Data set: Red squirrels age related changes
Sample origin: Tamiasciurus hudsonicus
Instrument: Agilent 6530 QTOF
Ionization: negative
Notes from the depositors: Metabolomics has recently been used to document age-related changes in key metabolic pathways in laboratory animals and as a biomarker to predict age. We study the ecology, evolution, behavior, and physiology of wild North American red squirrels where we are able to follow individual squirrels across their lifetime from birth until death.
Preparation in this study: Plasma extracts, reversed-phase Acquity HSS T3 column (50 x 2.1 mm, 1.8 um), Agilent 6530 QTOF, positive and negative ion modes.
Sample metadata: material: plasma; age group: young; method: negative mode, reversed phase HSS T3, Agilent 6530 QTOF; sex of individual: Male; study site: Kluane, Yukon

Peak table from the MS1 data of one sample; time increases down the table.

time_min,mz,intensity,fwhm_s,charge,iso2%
16.62,248.960,1.3e3,57,-,-
16.70,646.322,2.2e3,6,1,-
16.70,511.253,1.5e3,5,-,-
16.71,211.134,2.0e3,6,1,-
16.72,229.143,2.4e3,5,-,-
16.72,369.228,1.5e3,24,1,-
16.75,239.129,5.7e3,6,1,-
16.75,365.233,1.7e3,5,-,-
16.77,242.946,2.1e3,23,-,-
16.79,628.347,4.9e3,9,1,12
16.81,596.320,4.0e3,5,1,-
16.81,594.305,2.9e3,5,1,-
16.81,637.357,1.9e3,5,-,-
16.84,569.202,2.4e3,5,1,-
16.85,146.939,1.4e3,13,-,-
16.86,207.053,1.4e3,20,-,-
16.87,255.159,1.6e3,5,-,-
16.88,207.934,1.4e3,6,-,-
16.89,507.227,1.3e3,5,-,-
16.91,477.211,2.7e3,6,1,-
16.92,523.217,3.5e3,5,-,-
16.92,513.189,2.4e3,5,1,34
16.92,636.315,1.7e3,6,1,-
16.93,514.283,1.4e3,8,1,-
16.94,365.210,1.4e3,7,1,49
16.94,397.219,1.3e3,11,-,-
16.95,596.320,4.6e3,5,1,-
16.96,597.321,1.4e3,7,-,-
16.99,411.166,2.7e3,6,1,-
17.00,269.837,1.6e3,9,-,-
17.02,146.938,1.4e3,8,-,-
17.03,465.211,1.3e3,6,1,-
17.05,530.279,1.9e3,7,-,-
17.06,628.347,4.0e3,6,1,-
17.06,498.289,1.7e3,18,1,-
17.06,327.217,1.7e3,10,1,-
17.07,335.222,2.0e3,6,1,-
17.07,594.304,2.3e3,5,-,-
17.09,242.945,1.8e3,15,-,-
17.11,239.128,4.5e3,5,1,-
